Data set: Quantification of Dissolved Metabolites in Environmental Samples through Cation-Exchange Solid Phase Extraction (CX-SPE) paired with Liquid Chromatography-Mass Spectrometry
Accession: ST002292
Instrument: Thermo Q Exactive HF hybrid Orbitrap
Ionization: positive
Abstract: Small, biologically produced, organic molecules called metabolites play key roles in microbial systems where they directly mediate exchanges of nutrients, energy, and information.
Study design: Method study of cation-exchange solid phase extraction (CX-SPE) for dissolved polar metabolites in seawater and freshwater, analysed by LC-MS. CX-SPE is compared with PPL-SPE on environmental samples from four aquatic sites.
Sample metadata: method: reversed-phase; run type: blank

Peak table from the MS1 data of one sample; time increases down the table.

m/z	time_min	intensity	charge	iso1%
501.096	7.70	3.1e5	-	-
317.091	7.70	3.0e5	-	-
213.055	7.70	2.5e5	-	-
315.095	7.70	2.4e5	-	-
354.089	7.70	2.1e5	-	-
487.152	7.70	2.0e5	-	-
159.026	7.70	2.0e5	-	-
491.110	7.70	1.9e5	-	-
617.666	7.70	1.5e5	2	80
91.042	7.70	1.5e5	-	-
218.559	7.70	1.5e5	-	-
214.320	7.70	1.4e5	-	-
369.621	7.70	1.3e5	-	-
347.590	7.70	1.3e5	-	-
363.112	7.70	1.1e5	-	-
517.142	7.70	9.4e4	-	-
386.116	7.70	9.2e4	-	-
151.112	7.70	8.9e4	-	-
118.398	7.70	8.4e4	-	-
252.973	7.70	8.2e4	-	-
458.670	7.70	8.0e4	-	-
372.063	7.71	2.9e5	1	26
281.078	7.71	2.6e5	-	-
373.099	7.71	2.4e5	-	-
237.091	7.71	2.0e5	-	-
200.038	7.71	1.9e5	-	-
218.085	7.71	1.5e5	-	-
284.074	7.71	1.5e5	-	-
356.092	7.71	1.4e5	-	-
459.127	7.71	1.3e5	-	-
142.000	7.71	1.3e5	-	-
198.065	7.71	1.3e5	-	-
381.629	7.71	1.3e5	-	-
384.040	7.71	1.3e5	-	-
397.086	7.71	1.3e5	-	-
384.088	7.71	1.2e5	-	-
302.589	7.71	1.1e5	-	-
117.058	7.71	1.1e5	-	-
554.147	7.71	1.1e5	-	-
341.615	7.71	1.0e5	-	-
392.636	7.71	1.0e5	-	-
613.650	7.71	9.7e4	-	-
192.057	7.71	9.3e4	-	-
217.082	7.71	8.6e4	-	-
117.734	7.71	8.4e4	-	-
330.059	7.71	8.1e4	-	-
303.589	7.71	8.0e4	-	-
271.096	7.71	7.8e4	-	-
280.993	7.71	7.4e4	-	-
145.170	7.71	7.2e4	-	-
283.074	7.71	3.4e5	2	45
716.175	7.71	3.3e5	1	31
119.063	7.71	2.9e5	-	-
254.574	7.71	2.8e5	-	-
331.615	7.71	2.5e5	-	-
345.086	7.71	2.5e5	-	-
715.181	7.71	2.5e5	-	-
404.583	7.71	2.3e5	2	26
122.060	7.71	2.2e5	-	-
455.130	7.71	2.0e5	2	51
159.011	7.71	2.0e5	-	-
213.798	7.71	1.7e5	3	63
355.613	7.71	1.7e5	-	-
367.106	7.71	1.7e5	-	-
371.070	7.71	1.5e5	-	-
449.140	7.71	1.4e5	-	-
91.055	7.71	1.3e5	-	-
444.199	7.71	1.2e5	-	-
450.141	7.71	1.2e5	-	-
474.645	7.71	1.2e5	-	-
213.859	7.71	1.0e5	-	-
255.102	7.71	1.0e5	-	-
283.593	7.71	9.7e4	-	-
184.540	7.71	8.2e4	-	-
334.090	7.71	8.0e4	-	-
233.063	7.72	4.4e5	2	40
489.147	7.72	3.3e5	-	-
369.101	7.72	3.0e5	2	70
197.046	7.72	2.2e5	2	33
323.091	7.72	2.2e5	-	-
252.046	7.72	1.9e5	-	-
372.603	7.72	1.8e5	-	-
316.053	7.72	1.6e5	-	-
453.135	7.72	1.3e5	-	-
458.129	7.72	1.1e5	-	-
195.550	7.72	9.8e4	-	-
459.172	7.72	8.7e4	-	-
356.086	7.72	8.3e4	-	-
287.573	7.72	8.2e4	-	-
116.037	7.72	6.9e4	-	-
175.076	7.72	6.9e4	-	-
168.050	7.72	2.7e5	-	-
354.033	7.72	2.6e5	-	-
276.588	7.72	2.5e5	-	-
295.601	7.72	2.4e5	-	-
450.083	7.72	2.3e5	-	-
343.091	7.72	2.1e5	-	-
261.563	7.72	2.1e5	-	-
246.058	7.72	1.8e5	-	-
170.027	7.72	1.6e5	-	-
391.284	7.72	1.4e5	-	-
217.561	7.72	1.4e5	-	-
202.043	7.72	1.3e5	-	-
556.184	7.72	1.3e5	-	-
296.000	7.72	1.1e5	-	-
318.556	7.72	1.1e5	-	-
373.600	7.72	1.0e5	-	-
440.159	7.72	1.0e5	-	-
513.131	7.72	8.8e4	-	-
209.573	7.73	4.5e5	-	-
181.072	7.73	3.9e5	-	-
200.586	7.73	3.1e5	-	-
200.045	7.73	2.6e5	-	-
209.074	7.73	2.2e5	-	-
212.074	7.73	1.9e5	-	-
343.062	7.73	1.4e5	-	-
342.103	7.73	1.3e5	-	-
147.035	7.73	1.3e5	-	-
159.560	7.73	1.1e5	-	-
105.045	7.73	8.9e4	-	-
447.347	7.73	8.9e4	-	-
155.991	7.73	8.5e4	-	-
183.989	7.73	7.0e4	-	-
320.052	7.73	6.7e4	-	-
267.099	7.73	4.6e5	-	-
364.118	7.73	2.6e5	-	-
210.572	7.73	2.6e5	-	-
303.076	7.73	2.4e5	-	-
201.043	7.73	2.1e5	-	-
296.038	7.73	1.9e5	-	-
195.974	7.73	1.7e5	-	-
152.042	7.73	9.8e4	-	-
556.096	7.73	9.4e4	-	-
197.565	7.73	9.0e4	-	-
173.060	7.73	8.7e4	-	-
343.014	7.73	7.6e4	-	-
356.059	7.73	7.2e4	-	-
279.031	7.74	4.9e5	-	-
180.575	7.74	3.3e5	-	-
219.101	7.74	2.2e5	-	-
283.006	7.74	2.1e5	-	-
348.275	7.74	2.0e5	-	-
314.090	7.74	1.7e5	-	-
282.020	7.74	1.5e5	-	-
459.627	7.74	1.0e5	-	-
295.003	7.74	9.0e4	-	-
264.047	7.74	7.8e4	-	-
386.999	7.74	7.2e4	-	-
185.559	7.74	7.0e4	-	-
312.943	7.74	6.5e4	-	-
331.037	7.74	6.2e4	-	-
160.031	7.74	4.4e5	2	18
195.050	7.74	2.3e5	-	-
329.040	7.74	2.2e5	-	-
295.227	7.74	1.2e5	-	-
131.075	7.74	9.5e4	-	-
195.138	7.74	8.8e4	-	-
254.118	7.74	7.5e4	-	-
210.075	7.74	7.2e4	-	-
388.996	7.74	6.5e4	-	-
188.561	7.75	3.8e5	-	-
110.522	7.75	2.4e5	-	-
180.544	7.75	2.0e5	-	-
228.062	7.75	1.6e5	-	-
287.570	7.75	1.1e5	-	-
171.993	7.75	1.0e5	-	-
253.041	7.75	9.7e4	-	-
147.035	7.75	1.4e5	-	-
185.173	7.75	6.8e4	-	-
227.070	7.76	1.4e5	-	-
102.041	7.76	8.6e4	-	-
232.528	7.76	8.1e4	-	-
315.149	7.76	1.3e5	-	-
113.036	7.76	1.0e5	-	-
277.155	7.76	6.7e4	-	-
185.154	7.76	6.3e4	-	-
177.091	7.77	2.0e5	-	-
208.079	7.77	2.0e5	-	-
99.532	7.77	9.1e4	-	-
267.118	7.77	6.9e4	-	-
203.107	7.77	6.8e4	-	-
199.988	7.78	2.7e5	-	-
350.175	7.78	1.1e5	-	-
167.143	7.78	6.5e4	-	-
186.019	7.78	6.3e4	-	-
298.144	7.78	6.2e4	-	-
111.021	7.78	3.2e5	-	-
277.018	7.78	1.9e5	-	-
101.985	7.78	1.4e5	-	-
128.951	7.78	9.5e4	-	-
217.122	7.78	8.0e4	-	-
148.019	7.78	7.0e4	-	-
233.117	7.79	9.1e4	-	-
253.086	7.79	7.7e4	-	-
258.207	7.79	2.8e5	1	16
235.133	7.79	7.5e4	-	-
157.029	7.80	1.7e5	-	-
126.006	7.80	6.4e4	-	-
143.997	7.81	3.8e5	-	-
111.021	7.81	3.2e5	-	-
